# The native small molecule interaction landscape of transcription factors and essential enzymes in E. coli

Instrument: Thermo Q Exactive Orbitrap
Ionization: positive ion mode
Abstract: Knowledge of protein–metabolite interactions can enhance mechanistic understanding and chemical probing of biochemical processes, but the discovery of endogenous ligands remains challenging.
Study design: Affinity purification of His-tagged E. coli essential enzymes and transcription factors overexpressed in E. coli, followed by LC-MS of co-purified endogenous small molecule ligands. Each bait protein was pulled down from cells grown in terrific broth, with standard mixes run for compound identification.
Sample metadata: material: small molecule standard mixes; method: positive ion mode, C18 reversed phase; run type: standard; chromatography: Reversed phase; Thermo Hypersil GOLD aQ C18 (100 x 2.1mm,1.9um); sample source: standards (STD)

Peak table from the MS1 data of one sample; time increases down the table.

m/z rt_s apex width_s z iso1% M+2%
437.435 500 4.0e4 22 - - -
245.099 501 6.5e4 43 - - -
299.258 501 5.8e4 61 - - -
494.191 501 5.0e4 31 - - -
253.179 501 4.9e4 18 - - -
323.183 501 4.5e4 16 - - -
161.096 501 4.5e4 8 - - -
545.501 502 1.9e5 9 1 37 -
528.498 502 1.4e5 17 - - -
351.305 502 1.2e5 7 - - -
874.786 502 1.2e5 77 - - -
325.272 502 4.0e4 16 - - -
197.117 503 5.6e4 56 - - -
367.172 503 4.6e4 19 - - -
353.341 503 4.3e4 18 - - -
318.240 503 4.3e4 17 - - -
335.219 505 4.9e4 7 - - -
721.574 505 4.0e4 12 - - -
185.153 505 3.8e4 12 - - -
369.188 505 3.7e4 10 - - -
681.444 506 1.9e5 14 1 48 -
529.501 506 4.8e4 11 - - -
235.205 507 4.4e4 8 - - -
563.576 508 8.0e4 16 - - -
192.972 508 4.7e4 14 - - -
327.289 509 5.3e4 11 - - -
429.373 509 5.0e4 6 - - -
269.174 509 3.8e4 6 - - -
417.346 509 3.7e4 8 - - -
758.222 510 2.4e5 7 1 65 53
259.245 510 6.8e4 16 - - -
357.354 510 6.5e4 16 - - -
481.401 510 4.9e4 9 - - -
257.151 510 4.2e4 6 - - -
522.350 510 4.0e4 9 - - -
249.257 510 3.7e4 7 - - -
372.374 511 1.0e5 41 - - -
699.596 511 5.8e4 20 - - -
327.307 511 5.4e4 19 - - -
345.318 511 4.6e4 12 - - -
